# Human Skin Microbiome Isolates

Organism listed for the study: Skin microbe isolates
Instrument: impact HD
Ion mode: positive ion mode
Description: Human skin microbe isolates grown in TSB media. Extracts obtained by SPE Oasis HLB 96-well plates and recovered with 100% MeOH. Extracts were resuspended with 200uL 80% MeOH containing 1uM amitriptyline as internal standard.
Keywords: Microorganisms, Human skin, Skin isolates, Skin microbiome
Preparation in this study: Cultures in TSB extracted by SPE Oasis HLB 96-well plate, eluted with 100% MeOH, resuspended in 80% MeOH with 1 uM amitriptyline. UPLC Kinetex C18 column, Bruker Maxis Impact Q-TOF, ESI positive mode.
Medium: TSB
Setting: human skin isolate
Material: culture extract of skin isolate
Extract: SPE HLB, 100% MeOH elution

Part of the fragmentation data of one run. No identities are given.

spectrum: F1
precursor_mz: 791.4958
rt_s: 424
MZ: [791.496, 735.433, 736.436, 661.359, 737.438, 194.981, 679.374]
height: [100, 6, 3, 1, 1, 1, 1]

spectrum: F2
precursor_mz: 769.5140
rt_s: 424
MZ: [333.086, 315.074, 379.093, 445.217, 389.152, 351.097, 269.067, 343.144, 287.078, 417.221, 371.140, 435.158, 305.090, 407.162, 361.083, 463.228, 519.291, 241.070, 334.089, 339.277, 315.147, 311.245, 317.093, 372.142, 380.099, 361.158, 390.151, 352.100]
height: [100, 83, 63, 62, 54, 54, 53, 36, 34, 32, 29, 29, 25, 21, 21, 20, 18, 17, 17, 17, 17, 16, 15, 14, 14, 14, 13, 13]

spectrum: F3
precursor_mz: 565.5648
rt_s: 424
MZ: [310.299, 282.266, 311.300, 327.324, 283.268, 299.292, 281.281, 309.313, 565.567, 328.329, 300.295, 312.306, 284.278, 133.036]
height: [100, 100, 29, 24, 21, 20, 16, 16, 6, 5, 4, 4, 4, 2]

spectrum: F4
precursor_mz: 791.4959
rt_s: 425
MZ: [791.495, 735.432, 736.436, 661.363, 737.430, 679.366, 662.356, 194.983]
height: [100, 6, 2, 1, 1, 1, 1, 1]

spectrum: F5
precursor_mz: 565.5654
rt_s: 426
MZ: [282.266, 310.299, 311.301, 283.270, 327.326, 299.293, 281.281, 309.315, 328.331, 565.563, 300.297, 284.287, 312.308, 563.381]
height: [100, 96, 25, 23, 20, 17, 17, 11, 7, 5, 4, 3, 3, 2]

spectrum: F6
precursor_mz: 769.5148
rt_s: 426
MZ: [269.066, 333.086, 445.218, 315.076, 371.139, 417.220, 343.145, 287.077, 389.151, 379.095, 351.097, 241.068, 315.150, 519.294, 305.087, 491.293, 446.222, 361.084, 361.154, 344.144, 270.069, 390.160, 407.166, 435.163, 334.089, 289.092, 767.482, 259.079]
height: [100, 69, 54, 52, 51, 49, 45, 44, 38, 34, 31, 25, 24, 21, 18, 17, 16, 15, 15, 15, 14, 14, 13, 13, 13, 12, 12, 12]

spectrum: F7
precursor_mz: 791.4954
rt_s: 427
MZ: [791.496, 735.433, 736.439, 661.367, 194.980, 737.444, 679.372, 605.287, 279.146]
height: [100, 7, 3, 1, 1, 1, 1, 1, 1]

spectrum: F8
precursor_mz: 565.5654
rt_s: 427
MZ: [310.298, 282.265, 311.302, 327.325, 299.293, 283.268, 281.282, 309.315, 328.328, 300.296, 565.563, 312.310, 284.274]
height: [100, 94, 27, 17, 17, 17, 16, 15, 4, 4, 3, 3, 2]

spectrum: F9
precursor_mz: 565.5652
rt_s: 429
MZ: [310.299, 282.265, 311.301, 283.269, 309.313, 327.325, 281.280, 299.294, 328.329, 300.294, 565.564, 284.277, 312.305]
height: [100, 96, 27, 22, 21, 18, 18, 16, 7, 7, 4, 3, 2]

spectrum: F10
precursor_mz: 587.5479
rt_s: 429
MZ: [587.548, 558.016, 585.427, 437.191, 531.243, 585.480]
height: [100, 9, 2, 2, 2, 2]

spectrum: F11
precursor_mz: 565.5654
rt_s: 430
MZ: [310.298, 282.266, 311.302, 283.268, 327.326, 299.293, 281.281, 309.315, 328.328, 300.295, 565.568, 312.304]
height: [100, 100, 24, 22, 18, 17, 16, 15, 6, 5, 4, 2]

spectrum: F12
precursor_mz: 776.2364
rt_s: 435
MZ: [355.060, 299.049, 356.061, 359.018, 371.093, 223.045, 357.060, 284.995, 429.083, 300.048, 225.025, 360.019, 281.038, 341.007, 372.091, 430.083, 361.015, 149.019, 224.045, 297.067, 301.050, 373.081, 282.037, 445.115, 415.029, 286.994, 167.032, 285.998]
height: [100, 50, 43, 36, 30, 28, 24, 22, 18, 16, 16, 12, 11, 10, 10, 10, 10, 9, 8, 8, 7, 7, 6, 6, 6, 6, 6, 5]

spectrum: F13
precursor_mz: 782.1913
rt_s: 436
MZ: [782.193, 357.058, 355.059, 361.015, 299.053, 356.063, 358.058, 301.048, 359.019, 223.044, 300.050, 372.095, 373.089, 225.041, 607.393, 122.065, 286.994, 371.091, 225.024, 360.021, 359.054, 551.330, 431.082, 375.076, 285.997, 194.984, 224.044, 663.457]
height: [100, 37, 33, 20, 20, 18, 17, 16, 14, 14, 13, 12, 12, 12, 10, 10, 10, 10, 9, 9, 9, 9, 9, 8, 8, 8, 8, 8]

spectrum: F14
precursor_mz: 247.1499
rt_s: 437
MZ: [124.057, 148.061, 165.090, 154.047, 107.028, 120.051, 83.024, 149.067, 103.021, 125.059, 98.026, 91.020]
height: [100, 22, 13, 6, 5, 5, 4, 3, 3, 2, 2, 2]

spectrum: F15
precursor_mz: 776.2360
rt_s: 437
MZ: [355.060, 299.049, 359.019, 356.060, 223.045, 371.091, 357.058, 429.083, 284.995, 372.091, 300.049, 360.021, 341.008, 225.024, 281.036, 301.049, 430.082, 361.015, 297.070, 149.018, 167.029, 373.084, 194.982, 73.009, 342.005, 415.028, 445.112, 285.993]
height: [100, 64, 45, 40, 32, 30, 27, 25, 20, 19, 17, 16, 15, 14, 14, 11, 10, 9, 9, 9, 9, 8, 8, 8, 7, 7, 7, 6]

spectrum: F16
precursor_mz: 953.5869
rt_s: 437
MZ: [953.586, 791.531, 792.534, 509.269, 793.541, 671.329, 311.245, 699.355, 537.304, 672.335, 950.545, 340.285, 949.557, 615.498, 312.248, 361.065, 339.278, 576.501, 575.495, 951.570, 643.325, 341.284, 700.355, 794.547, 313.261]
height: [100, 21, 10, 3, 3, 2, 2, 2, 2, 1, 1, 1, 1, 1, 1, 1, 1, 1, 1, 1, 1, 1, 1, 1, 1]

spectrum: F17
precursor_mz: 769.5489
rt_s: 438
MZ: [311.246, 339.279, 575.503, 576.505, 340.283, 312.250, 265.238, 237.204, 577.510, 219.191, 140.990, 313.253, 135.089, 121.071, 341.287, 95.051, 137.104, 123.087, 149.105, 163.124, 593.511, 487.288, 83.051, 109.068, 469.272, 139.084]
height: [100, 98, 56, 27, 27, 26, 11, 9, 6, 6, 5, 5, 4, 4, 4, 4, 4, 4, 4, 3, 2, 2, 2, 2, 2, 2]

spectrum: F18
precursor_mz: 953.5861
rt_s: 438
MZ: [953.587, 791.532, 792.533, 671.326, 793.542, 509.268, 699.360, 576.509, 615.496, 950.559, 537.303, 340.284, 339.280, 510.275, 311.246, 361.067, 672.331, 312.248, 951.579, 673.336, 949.553, 616.504]
height: [100, 28, 11, 4, 4, 3, 2, 2, 2, 2, 1, 1, 1, 1, 1, 1, 1, 1, 1, 1, 1, 1]

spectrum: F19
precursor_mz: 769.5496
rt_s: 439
MZ: [311.246, 339.279, 575.501, 576.507, 312.249, 340.282, 237.204, 265.238, 577.509, 135.088, 95.051, 149.106, 313.250, 97.068, 121.072, 109.069, 247.226, 140.991, 219.192, 487.287, 123.086, 111.086, 341.283]
height: [100, 91, 47, 24, 24, 21, 10, 6, 5, 4, 4, 3, 3, 3, 3, 3, 3, 3, 3, 2, 2, 2, 2]

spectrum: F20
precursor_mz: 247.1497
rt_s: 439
MZ: [124.057, 148.061, 120.050, 165.087, 154.047, 125.060, 107.029]
height: [100, 19, 13, 11, 7, 7, 4]

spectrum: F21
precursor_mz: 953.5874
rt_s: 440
MZ: [953.587, 791.532, 792.537, 793.539, 671.325, 509.273, 699.361, 537.302, 339.281, 615.494, 361.064, 311.246, 700.365, 312.249, 576.506, 340.284, 672.327, 510.278, 616.506, 794.529]
height: [100, 29, 10, 4, 4, 3, 2, 2, 2, 2, 2, 1, 1, 1, 1, 1, 1, 1, 1, 1]

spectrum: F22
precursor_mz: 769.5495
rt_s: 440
MZ: [311.246, 339.279, 575.503, 312.249, 340.283, 576.505, 237.204, 265.236, 140.991, 135.089, 121.071, 313.255, 219.191, 577.508, 149.107, 341.286, 469.275, 487.287, 95.052, 109.070, 247.225, 123.087, 97.068, 163.123, 593.515, 137.104]
height: [100, 87, 53, 25, 23, 22, 9, 8, 5, 5, 4, 4, 4, 4, 3, 3, 3, 3, 3, 3, 3, 2, 2, 2, 2, 2]

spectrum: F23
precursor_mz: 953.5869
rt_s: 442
MZ: [953.586, 791.532, 792.533, 671.329, 793.537, 509.269, 537.301, 361.064, 339.281, 340.283, 311.245, 510.272, 615.504, 699.359, 312.250, 576.509, 672.329, 794.539, 616.497, 700.358]
height: [100, 29, 12, 4, 4, 4, 2, 2, 2, 1, 1, 1, 1, 1, 1, 1, 1, 1, 1, 1]

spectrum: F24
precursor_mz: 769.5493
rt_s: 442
MZ: [311.246, 339.279, 575.503, 312.249, 340.283, 576.505, 237.203, 265.237, 313.259, 577.510, 135.089, 219.192, 121.071, 247.225, 149.106, 341.287, 97.066, 95.052, 109.070, 469.278, 140.990, 123.087]
height: [100, 88, 44, 23, 22, 20, 7, 7, 7, 6, 5, 4, 4, 4, 4, 3, 3, 3, 3, 3, 2, 2]

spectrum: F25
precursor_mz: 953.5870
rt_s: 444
MZ: [953.587, 791.529, 792.535, 671.325, 793.534, 509.268, 339.279, 615.496, 537.303, 672.331, 699.352, 340.284, 311.245, 361.066, 576.512, 794.544, 949.531, 510.275, 643.332, 950.564, 312.247, 700.352, 617.522, 673.336, 575.500]
height: [100, 24, 12, 4, 4, 3, 2, 2, 2, 1, 1, 1, 1, 1, 1, 1, 1, 1, 1, 1, 1, 1, 1, 1, 1]

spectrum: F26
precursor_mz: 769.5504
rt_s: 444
MZ: [311.246, 339.279, 575.501, 312.249, 340.283, 576.506, 577.512, 265.237, 237.204, 135.089, 313.260, 140.991, 247.227, 219.192, 341.287, 121.070, 149.107, 81.034, 97.067, 95.052, 487.285, 109.069, 137.105, 163.124, 578.510]
height: [100, 94, 43, 24, 24, 23, 8, 8, 8, 7, 5, 5, 4, 4, 4, 3, 3, 3, 3, 3, 2, 2, 2, 2, 2]

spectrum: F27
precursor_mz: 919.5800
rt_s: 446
MZ: [919.582, 863.520, 339.280, 864.511]
height: [100, 2, 2, 2]

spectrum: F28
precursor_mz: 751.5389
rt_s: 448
MZ: [709.385, 749.519, 710.384, 711.381, 712.385, 311.244, 339.278, 748.520, 299.242, 495.290, 237.202, 312.249, 575.504, 437.185, 713.390]
height: [100, 45, 42, 30, 25, 20, 19, 17, 8, 8, 7, 7, 6, 5, 5]

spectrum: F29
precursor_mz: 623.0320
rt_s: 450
MZ: [540.003, 623.031, 477.986, 558.015, 393.964, 475.990, 455.982, 413.971, 415.966, 331.942, 351.952, 541.003, 289.929, 457.978, 395.956, 353.946, 287.935, 290.915, 333.938, 269.921, 125.962, 391.968, 352.932, 291.925, 371.956]
height: [100, 84, 38, 31, 22, 21, 21, 16, 13, 13, 10, 9, 9, 6, 5, 5, 5, 5, 4, 4, 4, 4, 4, 4, 4]

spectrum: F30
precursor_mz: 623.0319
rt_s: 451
MZ: [540.004, 623.032, 477.984, 558.015, 393.963, 475.990, 455.982, 413.970, 415.965, 331.943, 541.007, 351.951, 457.978, 289.930, 353.946, 373.956, 290.915, 395.958, 291.926, 478.985, 269.921, 329.947]
height: [100, 86, 37, 35, 24, 21, 18, 14, 13, 11, 10, 9, 7, 7, 5, 5, 5, 4, 4, 4, 4, 4]

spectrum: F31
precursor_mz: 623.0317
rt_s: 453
MZ: [540.004, 623.032, 477.985, 558.015, 393.963, 475.990, 455.983, 413.970, 331.943, 415.966, 351.951, 541.006, 289.930, 457.979, 353.946, 395.960, 269.920, 373.955, 290.914, 329.947, 333.938, 287.935, 291.926, 311.935, 125.962]
height: [100, 93, 39, 32, 27, 24, 20, 15, 15, 14, 10, 9, 7, 7, 6, 5, 5, 5, 4, 4, 4, 4, 4, 4, 4]

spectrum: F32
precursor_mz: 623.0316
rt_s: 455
MZ: [540.004, 623.032, 477.985, 558.015, 393.963, 475.990, 455.982, 413.970, 415.966, 331.943, 541.006, 351.951, 289.930, 457.978, 287.934, 269.922, 290.915, 373.956, 353.946, 291.926, 311.935, 395.958, 125.962, 329.946, 559.016, 274.918, 349.953, 333.937]
height: [100, 80, 35, 33, 23, 22, 21, 15, 15, 13, 9, 9, 7, 6, 6, 6, 5, 5, 5, 4, 4, 4, 4, 4, 4, 4, 4, 4]

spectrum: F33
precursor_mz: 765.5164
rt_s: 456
MZ: [765.515, 311.245, 339.278, 575.503, 340.287, 576.508, 312.250, 237.203, 511.282, 483.253, 135.087, 763.531, 593.547, 140.992, 537.305, 121.072, 265.244, 509.274, 512.285, 313.255, 762.545, 123.085, 589.484, 97.069, 315.226, 395.231, 763.432, 137.032]
height: [100, 89, 64, 48, 17, 13, 13, 11, 9, 9, 8, 7, 6, 5, 5, 5, 4, 4, 4, 4, 3, 3, 3, 3, 3, 3, 3, 3]

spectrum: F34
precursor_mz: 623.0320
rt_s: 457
MZ: [540.004, 623.032, 477.986, 558.015, 393.963, 475.989, 455.984, 415.966, 413.971, 331.943, 541.007, 351.950, 457.980, 289.928, 291.926, 373.956, 353.947, 478.982, 311.937]
height: [100, 85, 37, 29, 23, 20, 16, 14, 13, 11, 8, 7, 7, 5, 5, 4, 4, 4, 4]

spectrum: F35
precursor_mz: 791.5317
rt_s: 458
MZ: [791.532, 509.270, 537.301, 615.497, 510.273, 339.279, 538.306, 481.274, 616.499, 465.282, 657.498, 199.002, 311.248, 511.282, 603.536, 539.314, 333.230, 312.253, 658.515, 577.503, 447.257, 466.277]
height: [100, 18, 12, 6, 4, 3, 2, 2, 2, 1, 1, 1, 1, 1, 1, 1, 1, 1, 1, 1, 1, 1]

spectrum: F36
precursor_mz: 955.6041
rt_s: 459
MZ: [955.602, 793.547, 794.552, 791.530, 511.287, 795.558, 792.536, 339.281, 673.344, 953.587, 537.302, 361.064, 122.067, 617.515, 674.344, 699.361, 314.264, 105.039, 313.264, 813.529, 509.268, 615.500, 700.365, 577.511, 618.514, 787.499]
height: [100, 24, 10, 10, 4, 4, 3, 3, 3, 3, 2, 2, 2, 1, 1, 1, 1, 1, 1, 1, 1, 1, 1, 1, 1, 1]

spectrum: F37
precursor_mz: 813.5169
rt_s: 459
MZ: [813.516, 531.258, 355.060, 284.994, 339.276, 415.033, 359.016, 356.056, 239.081]
height: [100, 14, 10, 6, 6, 5, 5, 5, 5]

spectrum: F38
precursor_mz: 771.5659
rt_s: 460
MZ: [313.262, 339.279, 577.518, 314.265, 340.282, 578.520, 311.245, 265.236, 239.219, 575.497, 579.521, 95.051, 247.225, 315.270, 140.990, 135.089, 576.503, 97.067, 109.068, 123.088, 111.085, 149.109]
height: [100, 88, 48, 24, 23, 21, 12, 9, 9, 5, 5, 4, 4, 4, 3, 3, 3, 3, 3, 2, 2, 2]

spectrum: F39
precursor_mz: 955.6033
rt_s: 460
MZ: [955.603, 793.547, 794.550, 791.527, 795.554, 511.286, 537.302, 339.279, 792.543, 673.345, 313.262, 361.072, 578.518, 674.349, 699.354, 512.285, 617.515, 122.067, 314.271, 603.526, 700.356, 340.279, 577.518, 618.524, 362.069, 953.592, 509.284, 341.291]
height: [100, 23, 8, 6, 4, 3, 2, 2, 2, 2, 2, 2, 1, 1, 1, 1, 1, 1, 1, 1, 1, 1, 1, 1, 1, 1, 1, 1]

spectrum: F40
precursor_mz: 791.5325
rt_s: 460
MZ: [791.532, 339.279, 509.269, 603.532, 537.300, 615.500, 510.270, 340.280, 616.501, 538.305, 140.991, 247.224, 481.278, 657.506, 83.050, 789.534, 199.001, 95.051, 311.250, 312.252, 265.238, 761.540, 555.315]
height: [100, 30, 15, 9, 8, 4, 4, 3, 3, 3, 2, 1, 1, 1, 1, 1, 1, 1, 1, 1, 1, 1, 1]

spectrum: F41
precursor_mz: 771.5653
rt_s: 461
MZ: [313.262, 339.279, 577.519, 578.521, 314.265, 340.284, 239.220, 265.237, 311.247, 575.503, 579.524, 95.050, 315.270, 140.990, 97.068, 121.070, 489.304, 109.069, 159.004, 341.284]
height: [100, 77, 41, 21, 21, 17, 9, 7, 7, 4, 4, 4, 3, 3, 3, 2, 2, 2, 2, 2]

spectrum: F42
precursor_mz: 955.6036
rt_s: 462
MZ: [955.603, 793.547, 794.552, 673.346, 339.279, 511.288, 795.557, 791.525, 699.367, 340.285, 361.066, 313.262, 578.526, 537.308, 617.518, 577.518, 314.263, 618.518, 953.598, 603.532, 674.331, 796.555]
height: [100, 29, 8, 4, 4, 4, 4, 2, 2, 2, 1, 1, 1, 1, 1, 1, 1, 1, 1, 1, 1, 1]

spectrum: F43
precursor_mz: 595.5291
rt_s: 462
MZ: [313.262, 339.279, 340.282, 314.264, 310.302, 593.293, 577.510, 123.088, 95.051, 135.089, 109.069, 97.069, 312.316, 239.221, 124.055, 265.236, 83.049, 311.303, 311.246, 315.272, 578.514, 149.104, 163.123, 105.037, 547.287, 340.348, 309.319, 121.069]
height: [100, 84, 28, 27, 19, 18, 17, 11, 11, 10, 9, 9, 9, 8, 8, 8, 7, 7, 7, 6, 6, 5, 5, 5, 5, 5, 5, 4]

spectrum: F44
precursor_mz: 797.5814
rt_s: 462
MZ: [339.279, 603.535, 340.282, 604.538, 265.236, 341.287, 605.543, 497.305, 515.322, 140.990]
height: [100, 31, 29, 15, 8, 5, 3, 3, 2, 2]

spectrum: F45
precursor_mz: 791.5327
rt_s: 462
MZ: [339.279, 791.529, 603.537, 509.272, 265.238, 83.051, 95.052, 537.303, 510.280, 340.281, 149.105, 615.499]
height: [100, 57, 29, 15, 8, 5, 4, 3, 3, 3, 3, 2]

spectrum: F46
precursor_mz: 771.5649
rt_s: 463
MZ: [313.262, 339.279, 577.517, 578.522, 314.265, 340.281, 265.237, 239.219, 140.991, 579.522, 315.269, 95.051, 109.069, 135.089, 257.231, 311.247, 83.049, 341.283, 97.067, 247.226, 123.088]
height: [100, 74, 44, 24, 20, 17, 8, 7, 4, 3, 3, 3, 3, 3, 3, 3, 3, 2, 2, 2, 2]

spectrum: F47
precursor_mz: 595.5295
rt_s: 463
MZ: [339.278, 313.261, 314.264, 340.282, 109.069, 578.519, 577.510, 311.246, 310.296, 95.050, 593.294, 163.126, 111.088, 312.312, 265.237, 139.085, 311.313, 177.137, 85.067, 97.071, 239.220, 593.509, 119.053, 309.313, 311.285]
height: [100, 99, 35, 24, 19, 18, 18, 18, 16, 16, 14, 11, 8, 8, 7, 7, 7, 6, 6, 6, 6, 5, 5, 5, 5]

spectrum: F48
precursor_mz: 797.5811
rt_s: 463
MZ: [339.278, 603.533, 340.282, 604.535, 265.237, 341.285, 497.306, 247.227, 605.540, 135.089, 266.239, 515.317]
height: [100, 28, 26, 15, 9, 4, 3, 3, 3, 2, 2, 2]

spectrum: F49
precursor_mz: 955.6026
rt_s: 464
MZ: [955.604, 793.547, 794.547, 339.277, 673.342, 511.286, 603.538, 795.561, 340.280, 699.359, 313.268, 537.299, 361.069, 578.522, 314.267, 577.512, 796.564, 617.513, 700.366, 618.521, 512.294, 953.599, 674.337]
height: [100, 24, 12, 10, 5, 5, 4, 3, 3, 3, 2, 2, 2, 2, 2, 2, 1, 1, 1, 1, 1, 1, 1]

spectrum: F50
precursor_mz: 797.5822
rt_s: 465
MZ: [339.279, 340.282, 603.533, 604.537, 265.238, 247.224, 341.284, 135.089, 605.544, 121.071, 109.070]
height: [100, 27, 25, 12, 7, 4, 3, 3, 3, 2, 2]

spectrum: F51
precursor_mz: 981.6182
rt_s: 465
MZ: [981.618, 819.565, 820.568, 978.588, 537.304, 699.355, 821.573, 977.582, 340.291, 339.280, 700.368, 979.578, 643.531, 341.284, 538.307, 604.527, 822.550, 979.671, 644.536]
height: [100, 22, 10, 5, 5, 5, 4, 4, 2, 2, 2, 2, 1, 1, 1, 1, 1, 1, 1]
